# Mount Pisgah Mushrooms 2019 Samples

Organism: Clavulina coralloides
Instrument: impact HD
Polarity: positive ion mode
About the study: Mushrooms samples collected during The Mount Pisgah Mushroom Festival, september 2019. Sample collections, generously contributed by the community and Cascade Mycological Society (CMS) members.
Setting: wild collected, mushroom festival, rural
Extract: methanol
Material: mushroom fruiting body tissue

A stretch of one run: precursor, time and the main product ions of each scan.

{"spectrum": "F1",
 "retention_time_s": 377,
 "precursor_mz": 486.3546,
 "m_z": [316.2240, 315.2217, 255.2167, 245.1395, 231.1196, 227.1270, 219.1940, 216.1693, 215.1287, 203.0911, 199.1316, 191.0886, 189.1459, 185.1123, 163.1287, 150.1152, 149.1114, 147.0949, 147.0603, 145.0814, 136.0981, 135.0941, 135.0563, 125.1061, 123.0901, 121.0751, 119.0616, 109.0730, 107.0597, 93.0400],
 "RelativeIntensity": [173, 999, 44, 110, 55, 47, 157, 33, 39, 39, 52, 119, 42, 46, 79, 59, 330, 81, 41, 60, 45, 93, 34, 35, 50, 50, 61, 50, 53, 43]}

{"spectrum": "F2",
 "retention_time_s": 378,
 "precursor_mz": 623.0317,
 "m_z": [623.0322, 558.0153, 541.0070, 540.0038, 477.9847, 475.9893, 457.9808, 455.9849, 415.9650, 413.9715, 393.9625, 351.9534, 331.9449, 289.9324],
 "RelativeIntensity": [999, 244, 107, 777, 277, 185, 43, 119, 111, 96, 162, 55, 116, 53]}

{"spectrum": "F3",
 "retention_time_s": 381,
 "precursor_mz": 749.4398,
 "m_z": [749.4362, 747.4829, 747.4199, 746.4623, 734.4472, 733.4492, 731.4327, 715.4351, 689.4989, 669.4738, 655.4764, 654.4727, 653.4704, 652.4628, 651.4601, 650.4440, 649.4418, 648.4943, 637.4810, 636.4678, 635.4645, 634.4533, 633.4502, 617.4501, 493.3833, 473.2278, 455.2083, 437.1948, 277.2076, 123.0926],
 "RelativeIntensity": [369, 33, 38, 34, 50, 143, 50, 38, 34, 41, 40, 90, 287, 467, 999, 46, 52, 32, 48, 158, 366, 53, 115, 75, 33, 31, 42, 33, 32, 30]}

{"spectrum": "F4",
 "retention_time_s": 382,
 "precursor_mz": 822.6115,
 "m_z": [822.6116, 805.4912, 804.4801, 764.5402, 763.5385, 737.5464, 736.5454, 735.5414, 720.5512, 719.5464, 619.4716, 597.4863, 207.9806, 184.0542],
 "RelativeIntensity": [759, 32, 53, 67, 184, 106, 499, 999, 59, 114, 40, 34, 146, 37]}

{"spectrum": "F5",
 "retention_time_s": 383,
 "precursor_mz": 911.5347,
 "m_z": [911.5385, 909.6584, 909.5236, 909.4149, 908.5874, 908.5094, 907.5950, 907.5393, 896.5330, 895.5347, 894.5294, 893.5223, 851.4919, 850.5490, 818.6065, 793.4129, 647.4924, 644.3888, 643.3941, 622.3539, 621.3342, 619.3286, 613.4900, 605.3345, 603.3201, 597.4811, 553.3883, 501.3090, 495.2972, 351.2153, 315.1840, 313.1671, 286.9781, 273.1678, 215.1285, 131.0630],
 "RelativeIntensity": [999, 63, 61, 35, 35, 39, 50, 32, 40, 87, 225, 304, 23, 48, 26, 23, 30, 26, 103, 52, 82, 51, 24, 23, 61, 27, 23, 25, 27, 25, 27, 67, 51, 50, 26, 24]}

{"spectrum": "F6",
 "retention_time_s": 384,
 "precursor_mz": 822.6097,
 "m_z": [822.6137, 820.5094, 819.4916, 805.4951, 804.4851, 764.5377, 763.5305, 738.5510, 737.5450, 736.5452, 735.5405, 720.5543, 719.5424, 619.4710, 597.4941, 463.3036, 207.9810],
 "RelativeIntensity": [620, 35, 30, 32, 89, 75, 142, 39, 140, 485, 999, 79, 120, 63, 47, 37, 275]}

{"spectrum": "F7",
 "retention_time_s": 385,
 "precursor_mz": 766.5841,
 "m_z": [766.5822, 764.6413, 764.5677, 763.4928, 751.5965, 750.5789, 749.5776, 748.5753, 747.5629, 747.4171, 746.5635, 732.5668, 730.5579, 669.4700, 667.4583, 666.4963, 659.4946, 653.4704, 649.4409, 628.4782, 528.3469, 510.3347, 509.3332, 508.3260, 507.4076, 490.3098, 476.3810, 475.3789, 474.3732, 472.3603, 457.3618, 456.3633, 454.3473, 236.1346, 200.1088, 144.0780],
 "RelativeIntensity": [954, 90, 620, 53, 85, 276, 480, 999, 347, 58, 760, 56, 53, 92, 69, 61, 60, 57, 58, 69, 66, 125, 65, 126, 52, 56, 60, 252, 786, 166, 52, 205, 65, 378, 50, 102]}

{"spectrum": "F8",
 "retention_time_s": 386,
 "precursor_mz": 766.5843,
 "m_z": [766.5851, 764.5673, 751.5931, 750.5858, 749.5786, 748.5743, 747.5580, 747.4263, 746.5616, 732.5787, 730.5724, 672.4838, 671.4810, 669.4764, 667.4518, 649.4452, 629.4845, 628.4755, 626.4554, 526.3336, 511.3495, 510.3361, 509.3244, 508.3241, 507.4043, 476.3792, 475.3784, 474.3742, 472.3577, 456.3643, 236.1334, 144.0811],
 "RelativeIntensity": [827, 622, 89, 233, 508, 999, 115, 31, 205, 32, 33, 34, 44, 56, 32, 38, 59, 158, 36, 42, 39, 159, 31, 43, 49, 36, 214, 711, 40, 97, 190, 48]}

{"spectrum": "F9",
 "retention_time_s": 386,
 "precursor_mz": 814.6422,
 "m_z": [814.6417, 812.5501, 798.6305, 797.6360, 796.6368, 780.6245, 779.6257, 778.6243, 766.5734, 760.6095, 755.5060, 730.5363, 729.5237, 728.5178, 727.5159, 725.5025, 711.5154, 697.5385, 696.5445, 657.5134, 656.5137, 644.4694, 629.4836, 628.4722, 627.4481, 626.4627, 597.4846, 503.4111, 502.4076, 491.3683, 474.3794, 390.2371, 335.2088, 236.1388, 207.9783, 184.0555],
 "RelativeIntensity": [445, 111, 94, 214, 252, 72, 229, 380, 57, 142, 72, 148, 146, 521, 999, 130, 105, 90, 185, 112, 288, 75, 80, 115, 86, 73, 75, 116, 260, 55, 116, 63, 56, 61, 86, 288]}

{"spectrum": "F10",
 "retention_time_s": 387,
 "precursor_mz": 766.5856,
 "m_z": [766.5838, 764.5676, 752.6061, 751.5781, 750.5848, 749.5803, 748.5756, 747.5665, 746.5628, 670.4741, 669.4672, 667.4606, 629.4817, 628.4766, 612.4868, 581.3774, 526.3353, 511.3408, 510.3425, 508.3209, 507.3993, 475.3790, 474.3748, 472.3593, 457.3653, 456.3659, 390.2419, 375.2434, 236.1337, 144.0787],
 "RelativeIntensity": [650, 691, 36, 46, 182, 473, 999, 81, 214, 34, 61, 82, 63, 106, 32, 43, 47, 36, 139, 76, 31, 216, 550, 37, 44, 104, 32, 46, 333, 74]}

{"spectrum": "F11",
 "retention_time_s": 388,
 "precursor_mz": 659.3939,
 "m_z": [659.3892, 657.5124, 657.4276, 656.5105, 586.4539, 507.4032, 503.4154, 502.4103, 491.2541, 484.3920, 390.2387, 371.2236, 369.1950, 329.1595, 315.1825, 314.1741, 313.1634, 267.1151, 236.1313, 107.0592],
 "RelativeIntensity": [999, 278, 49, 500, 49, 47, 67, 196, 57, 47, 90, 101, 275, 47, 59, 64, 208, 49, 92, 47]}

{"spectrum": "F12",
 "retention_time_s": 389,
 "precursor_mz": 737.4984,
 "m_z": [735.4976, 591.4956, 590.4871, 589.4852, 571.4697, 522.4210, 521.4180, 508.4097, 507.4005, 489.3872, 474.3715, 469.3799, 468.3699, 467.3677, 393.2343, 350.1373, 349.1341, 314.2702, 313.2635, 278.2052, 277.2034, 265.1656, 240.2251, 239.2239, 229.1269, 209.1376, 178.1129, 177.1069, 154.9885, 151.0877, 149.1117, 147.0954, 133.0778, 109.0750, 107.0602, 99.0544],
 "RelativeIntensity": [35, 41, 107, 415, 38, 306, 705, 84, 151, 38, 40, 52, 275, 999, 105, 37, 50, 44, 170, 54, 116, 43, 51, 109, 42, 94, 35, 48, 72, 33, 49, 38, 37, 51, 34, 36]}

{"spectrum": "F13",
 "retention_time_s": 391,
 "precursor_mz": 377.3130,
 "m_z": [377.3120, 375.2985, 253.1813, 251.1644, 250.1553, 249.1477, 235.1341, 209.1149, 197.1168, 173.1101, 171.0968, 160.1002, 159.0954, 158.0843, 157.0798, 149.1103, 142.0558, 135.0927, 121.0765, 107.0585, 95.0580, 93.0415, 69.0397],
 "RelativeIntensity": [714, 111, 56, 57, 46, 50, 36, 31, 55, 37, 76, 74, 552, 106, 999, 140, 122, 54, 44, 97, 36, 34, 44]}

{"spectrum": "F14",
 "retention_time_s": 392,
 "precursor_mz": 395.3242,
 "m_z": [395.3202, 377.3107, 376.2999, 375.2982, 311.2243, 254.1853, 253.1806, 251.1653, 250.1553, 249.1479, 237.1502, 235.1324, 225.1478, 223.1331, 213.1460, 212.1339, 211.1310, 209.1153, 199.1305, 197.1141, 195.1009, 185.1142, 183.0997, 173.1150, 171.0972, 169.0821, 159.0933, 158.0841, 157.0801, 155.0646, 145.0771, 119.0616, 109.0772, 83.0568, 81.0406, 69.0395],
 "RelativeIntensity": [155, 260, 364, 999, 156, 126, 241, 363, 515, 390, 196, 228, 409, 350, 209, 179, 444, 250, 270, 293, 173, 278, 139, 117, 254, 179, 139, 165, 543, 182, 168, 135, 168, 239, 155, 239]}

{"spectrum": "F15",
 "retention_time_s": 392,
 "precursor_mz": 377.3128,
 "m_z": [377.3120, 375.2957, 253.1800, 251.1643, 250.1545, 249.1476, 237.1469, 236.1389, 235.1321, 225.1473, 211.1309, 195.0971, 171.0963, 163.1279, 161.1136, 160.0998, 159.0956, 158.0833, 157.0798, 155.0661, 149.1120, 143.0619, 142.0557, 131.0606, 123.0926, 121.0793, 107.0617, 105.0411, 95.0584, 93.0402, 81.0416],
 "RelativeIntensity": [640, 263, 38, 89, 98, 146, 36, 39, 73, 54, 31, 35, 32, 55, 32, 102, 739, 170, 999, 56, 86, 33, 90, 41, 32, 150, 90, 31, 62, 51, 43]}

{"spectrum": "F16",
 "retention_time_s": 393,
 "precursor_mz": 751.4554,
 "m_z": [751.4530, 749.4364, 733.4468, 656.4955, 655.4839, 654.4776, 653.4754, 651.4549, 636.4702, 635.4676, 617.4594, 613.4857, 553.3812, 535.4333, 495.4005, 439.2160, 277.2032, 120.9411],
 "RelativeIntensity": [381, 39, 33, 51, 147, 458, 999, 54, 48, 158, 40, 38, 32, 65, 44, 37, 46, 43]}

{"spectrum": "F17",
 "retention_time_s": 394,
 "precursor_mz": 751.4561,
 "m_z": [751.4544, 749.4382, 733.4411, 656.4894, 655.4843, 654.4791, 653.4757, 651.4599, 636.4644, 635.4645, 617.4556, 495.4018, 439.2174],
 "RelativeIntensity": [313, 42, 44, 44, 159, 448, 999, 63, 45, 139, 33, 36, 36]}

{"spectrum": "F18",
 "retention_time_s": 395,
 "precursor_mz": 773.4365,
 "m_z": [773.4389, 771.4227, 770.6063, 769.6068, 756.5713, 755.5668, 754.5629, 752.6038, 751.6041, 734.5839, 733.5775, 689.4943, 676.5162, 675.5228, 672.4917, 671.4847, 657.5043, 639.4979, 629.4659, 614.4765, 613.4822, 573.4903, 531.4011, 498.3773, 494.3344, 493.1904, 492.3258, 480.3637, 477.1938, 474.3766, 462.2062, 461.2007, 236.1324, 184.0548, 132.0787, 131.0633],
 "RelativeIntensity": [999, 103, 28, 26, 79, 203, 369, 51, 34, 26, 41, 26, 46, 89, 36, 52, 24, 25, 27, 29, 50, 38, 23, 67, 23, 143, 65, 31, 116, 23, 36, 156, 49, 41, 44, 25]}

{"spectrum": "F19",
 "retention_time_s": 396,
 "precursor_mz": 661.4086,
 "m_z": [661.4082, 659.4904, 528.3345, 527.3344, 385.1927, 330.1603, 329.1599, 278.2038, 236.1336, 179.0874, 163.0953, 121.0749, 119.0613],
 "RelativeIntensity": [999, 22, 55, 111, 116, 24, 132, 20, 18, 20, 17, 20, 18]}

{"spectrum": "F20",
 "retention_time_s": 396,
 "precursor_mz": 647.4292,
 "m_z": [647.4270, 645.5128, 645.4739, 645.4066, 607.4453, 564.3895, 510.4725, 507.3295, 371.2046, 351.2464, 333.2347, 316.1834, 315.1877, 250.2410, 237.0994, 185.1127, 183.0966, 157.0843],
 "RelativeIntensity": [999, 49, 23, 34, 42, 21, 28, 21, 31, 24, 22, 22, 25, 34, 26, 20, 19, 20]}

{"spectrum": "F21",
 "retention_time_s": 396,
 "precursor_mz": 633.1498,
 "m_z": [633.1506, 631.4971, 631.4204, 533.4100, 533.3762, 532.4022, 531.3948, 356.0620, 337.2648, 285.0068, 227.1097, 225.0410, 165.1081, 163.1271, 95.0579],
 "RelativeIntensity": [999, 52, 58, 76, 62, 146, 91, 57, 107, 55, 62, 66, 47, 111, 82]}

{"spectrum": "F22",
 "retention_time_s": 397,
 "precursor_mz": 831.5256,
 "m_z": [831.5240, 829.5970, 829.4932, 828.5851, 828.4902, 815.5196, 814.5201, 813.5173, 796.4128, 795.4246, 793.4115, 773.4359, 752.5785, 747.5359, 641.3947, 637.4775, 616.5116, 613.4860, 589.4809, 575.5074, 572.4874, 540.3004, 539.2972, 535.2853, 533.2793, 517.1981, 477.1964, 461.2033, 331.2198, 313.2602, 313.1619, 286.9804, 277.2082, 273.1703, 241.1063, 184.0552],
 "RelativeIntensity": [677, 54, 786, 45, 47, 168, 482, 999, 82, 221, 80, 40, 34, 38, 44, 40, 31, 37, 44, 30, 34, 41, 148, 149, 90, 30, 43, 34, 32, 32, 40, 33, 46, 44, 38, 81]}

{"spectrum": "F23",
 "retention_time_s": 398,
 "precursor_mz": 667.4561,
 "m_z": [667.4536, 665.4928, 665.4405, 664.9440, 664.7135, 664.4388, 623.0314, 622.0251, 507.3606, 373.2242, 333.1945, 317.1941, 314.2634, 313.1678, 296.9276, 109.0779, 99.0541],
 "RelativeIntensity": [999, 87, 213, 166, 36, 336, 49, 227, 38, 155, 37, 146, 41, 38, 35, 58, 45]}

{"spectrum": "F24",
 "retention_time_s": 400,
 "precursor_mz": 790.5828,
 "m_z": [790.5859, 788.5591, 788.4297, 787.5560, 787.4590, 776.5956, 775.5977, 774.5913, 773.5759, 772.5783, 722.5110, 705.5181, 704.5237, 703.5123, 701.4954, 700.4886, 687.5104, 685.5035, 631.4868, 629.4946, 615.4958, 613.4892, 589.4819, 574.4948, 573.4825, 528.3528, 514.3823, 512.3566, 507.4051, 498.3835, 313.2588, 293.1995, 277.2053, 236.1358, 184.0548, 81.0431],
 "RelativeIntensity": [999, 102, 63, 83, 118, 65, 115, 197, 85, 139, 62, 74, 173, 572, 87, 83, 76, 65, 51, 60, 170, 99, 76, 115, 295, 60, 52, 65, 71, 123, 114, 90, 57, 116, 402, 63]}

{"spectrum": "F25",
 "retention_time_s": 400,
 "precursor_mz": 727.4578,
 "m_z": [727.4572, 724.5294, 723.5261, 632.4985, 631.4940, 630.4830, 629.4763, 627.4661, 626.4498, 615.4380, 614.4830, 613.4850, 611.4690, 593.4488, 531.4015, 491.3662, 353.2635, 351.2461, 337.2612, 294.2014, 293.2003, 279.2189, 277.2017, 275.1869, 263.2254, 261.2105, 155.0858, 154.9881, 153.1074, 147.0955, 137.1112, 135.0922, 109.0749, 99.0541, 95.0574, 81.0406],
 "RelativeIntensity": [133, 410, 104, 128, 337, 380, 907, 112, 93, 244, 135, 269, 118, 101, 230, 168, 169, 111, 205, 200, 999, 195, 172, 157, 118, 112, 97, 118, 97, 85, 120, 99, 100, 129, 209, 123]}

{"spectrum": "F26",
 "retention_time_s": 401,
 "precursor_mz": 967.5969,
 "m_z": [967.5963, 965.5911, 964.5692, 963.5755, 951.6422, 804.5349, 793.4005, 733.4395, 723.5307, 722.5494, 679.4238, 678.4197, 677.4112, 677.3702, 663.4239, 661.4487, 661.4048, 660.3885, 659.3957, 587.3311, 555.3250, 351.2527, 331.1750, 207.9838],
 "RelativeIntensity": [999, 99, 20, 14, 20, 14, 19, 16, 19, 21, 27, 22, 20, 21, 17, 28, 41, 19, 69, 14, 13, 14, 13, 18]}

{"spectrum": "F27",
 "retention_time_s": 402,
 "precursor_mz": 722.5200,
 "m_z": [722.5203, 629.4785, 496.3211, 293.1997],
 "RelativeIntensity": [999, 8, 8, 8]}

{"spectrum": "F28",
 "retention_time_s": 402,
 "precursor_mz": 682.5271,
 "m_z": [682.5250, 520.4692, 505.4783, 504.4734, 503.4647, 502.4566, 340.2779, 322.2654, 310.2643, 294.2662, 282.2298, 278.2627, 277.2595, 276.2560, 264.2531, 259.2285, 247.2264, 244.2133, 161.1116, 147.0937, 133.0767],
 "RelativeIntensity": [87, 65, 40, 85, 57, 217, 107, 36, 47, 123, 33, 38, 228, 999, 35, 141, 42, 154, 39, 31, 38]}

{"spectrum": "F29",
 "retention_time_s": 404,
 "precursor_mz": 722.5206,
 "m_z": [722.5201, 720.4677, 719.4575, 629.4732, 627.4627, 626.4542, 625.4396, 622.4858, 621.4877, 611.4604, 605.4574, 599.5027, 542.4543, 496.3177, 293.1988, 291.1922, 120.9421, 95.0581],
 "RelativeIntensity": [999, 9, 12, 38, 7, 5, 10, 10, 33, 9, 6, 11, 9, 7, 24, 6, 7, 6]}

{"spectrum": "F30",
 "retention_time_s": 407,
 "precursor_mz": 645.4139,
 "m_z": [645.4136, 643.4518, 642.4260, 467.3788, 369.1942, 351.2509, 333.2346, 315.1848, 314.1712, 313.1666, 277.2059, 184.8731, 147.0597],
 "RelativeIntensity": [999, 18, 15, 16, 86, 22, 26, 23, 32, 179, 20, 16, 16]}

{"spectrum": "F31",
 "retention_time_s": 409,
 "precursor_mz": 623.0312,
 "m_z": [623.0316, 558.0148, 541.0069, 540.0037, 477.9861, 475.9907, 457.9732, 455.9824, 415.9657, 413.9724, 393.9622, 351.9504, 331.9422, 290.9176, 289.9311],
 "RelativeIntensity": [999, 246, 88, 821, 305, 141, 51, 151, 97, 115, 156, 46, 67, 43, 45]}

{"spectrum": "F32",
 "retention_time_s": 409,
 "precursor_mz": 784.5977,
 "m_z": [784.5994, 782.5780, 782.5057, 782.4561, 781.5959, 781.4641, 767.5983, 766.5863, 751.5991, 750.5907, 749.5654, 703.5161, 697.4899, 696.5031, 684.5089, 683.4938, 668.5157, 666.4896, 654.4977, 629.4811, 628.4811, 600.5106, 599.5015, 597.4877, 529.3885, 528.3849, 475.3777, 474.3742, 456.3649, 332.1629, 319.1494, 260.1397, 236.1331, 207.9810, 184.0541, 144.0823],
 "RelativeIntensity": [791, 682, 122, 115, 132, 163, 138, 165, 241, 453, 144, 202, 116, 479, 151, 181, 106, 130, 139, 207, 274, 173, 288, 120, 120, 211, 199, 999, 192, 112, 102, 100, 311, 481, 846, 102]}

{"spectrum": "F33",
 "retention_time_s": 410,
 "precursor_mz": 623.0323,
 "m_z": [623.0317, 559.0164, 558.0139, 541.0079, 540.0048, 477.9851, 475.9863, 457.9798, 455.9824, 415.9674, 413.9722, 395.9579, 393.9644, 353.9471, 351.9526, 331.9436, 329.9489, 291.9260, 289.9310],
 "RelativeIntensity": [999, 45, 224, 134, 862, 298, 167, 46, 175, 105, 114, 44, 147, 44, 79, 68, 46, 47, 40]}

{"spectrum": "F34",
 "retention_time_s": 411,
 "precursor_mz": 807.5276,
 "m_z": [807.5274, 805.5070, 792.5223, 791.5185, 790.5189, 789.5148, 772.4277, 771.4209, 719.4987, 615.4927, 613.4766, 534.2701, 533.2719, 512.2892, 511.2912, 184.0546],
 "RelativeIntensity": [533, 115, 37, 133, 543, 999, 52, 41, 37, 30, 57, 39, 98, 59, 87, 38]}

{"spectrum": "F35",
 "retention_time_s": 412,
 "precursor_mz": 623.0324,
 "m_z": [623.0328, 558.0155, 541.0074, 540.0038, 478.9764, 477.9852, 475.9902, 457.9789, 455.9832, 415.9655, 413.9702, 393.9632, 351.9515, 331.9432, 269.9223, 125.9674],
 "RelativeIntensity": [999, 252, 89, 859, 41, 354, 200, 78, 135, 112, 133, 205, 71, 123, 39, 40]}

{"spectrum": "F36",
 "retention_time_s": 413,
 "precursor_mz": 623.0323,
 "m_z": [623.0320, 559.0165, 558.0159, 541.0094, 540.0045, 477.9857, 475.9903, 457.9833, 455.9806, 415.9668, 413.9679, 395.9595, 393.9643, 373.9552, 353.9462, 351.9504, 333.9398, 331.9447, 290.9169, 289.9329],
 "RelativeIntensity": [999, 41, 309, 88, 985, 421, 212, 42, 204, 152, 143, 45, 226, 42, 50, 80, 43, 113, 46, 81]}

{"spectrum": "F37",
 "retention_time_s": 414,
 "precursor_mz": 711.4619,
 "m_z": [709.1714, 708.1727, 696.5454, 615.4911, 614.4838, 613.4843, 593.4574, 535.4892, 534.4873, 518.4915, 517.4775, 516.4746, 354.2915, 351.2422, 336.2793, 324.2824, 296.2465, 294.2679, 277.2604, 277.2037, 276.2559, 262.2397, 260.2328, 259.2296, 259.1941, 258.2289, 247.2281, 161.1123, 147.0954, 133.0770, 121.0776],
 "RelativeIntensity": [97, 43, 79, 37, 70, 138, 45, 43, 152, 50, 85, 250, 133, 31, 36, 46, 35, 105, 147, 60, 999, 46, 35, 203, 41, 180, 37, 32, 46, 31, 44]}

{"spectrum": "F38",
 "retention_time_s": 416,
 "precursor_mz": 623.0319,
 "m_z": [623.0310, 558.0137, 541.0086, 540.0037, 478.9858, 477.9847, 475.9900, 457.9819, 455.9815, 415.9682, 413.9699, 393.9626, 351.9511, 331.9453, 289.9295],
 "RelativeIntensity": [999, 232, 81, 699, 40, 292, 147, 39, 95, 89, 104, 139, 73, 76, 45]}

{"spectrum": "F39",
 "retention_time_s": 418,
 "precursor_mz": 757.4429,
 "m_z": [757.4421, 755.4813, 754.4709, 739.4276, 656.4944, 655.4888, 599.4976, 598.4881, 597.4891, 577.5193, 575.4961, 574.4927, 573.4869, 478.2002, 477.1974, 462.2015, 461.1988, 459.1804, 415.2198, 338.2709, 337.2639, 335.2496, 317.2372, 313.2622, 263.2238, 262.2117, 261.2067, 243.1970, 184.0539, 163.1274, 161.1166, 154.9882, 149.1099, 142.9254, 124.9125, 95.0593],
 "RelativeIntensity": [999, 16, 26, 30, 59, 36, 49, 125, 353, 19, 35, 21, 67, 21, 134, 57, 260, 22, 16, 18, 50, 28, 48, 16, 41, 25, 121, 33, 45, 16, 14, 20, 37, 73, 33, 20]}

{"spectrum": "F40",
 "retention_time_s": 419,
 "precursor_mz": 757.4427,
 "m_z": [757.4419, 755.4918, 740.4348, 739.4376, 656.4932, 655.4879, 599.4907, 598.4918, 597.4882, 577.5219, 575.4972, 573.4856, 478.2004, 477.1945, 462.2046, 461.2002, 459.1830, 338.2675, 337.2636, 335.2494, 317.2379, 263.2213, 262.2096, 261.2089, 243.1967, 184.0555, 177.1460, 154.9889, 149.1100, 142.9260, 124.9126, 121.0779, 109.0749, 107.0609, 95.0583, 81.0409],
 "RelativeIntensity": [999, 15, 15, 25, 20, 28, 37, 161, 404, 21, 30, 39, 38, 149, 61, 195, 18, 17, 95, 15, 55, 39, 24, 83, 37, 36, 16, 14, 20, 90, 44, 23, 16, 16, 18, 17]}
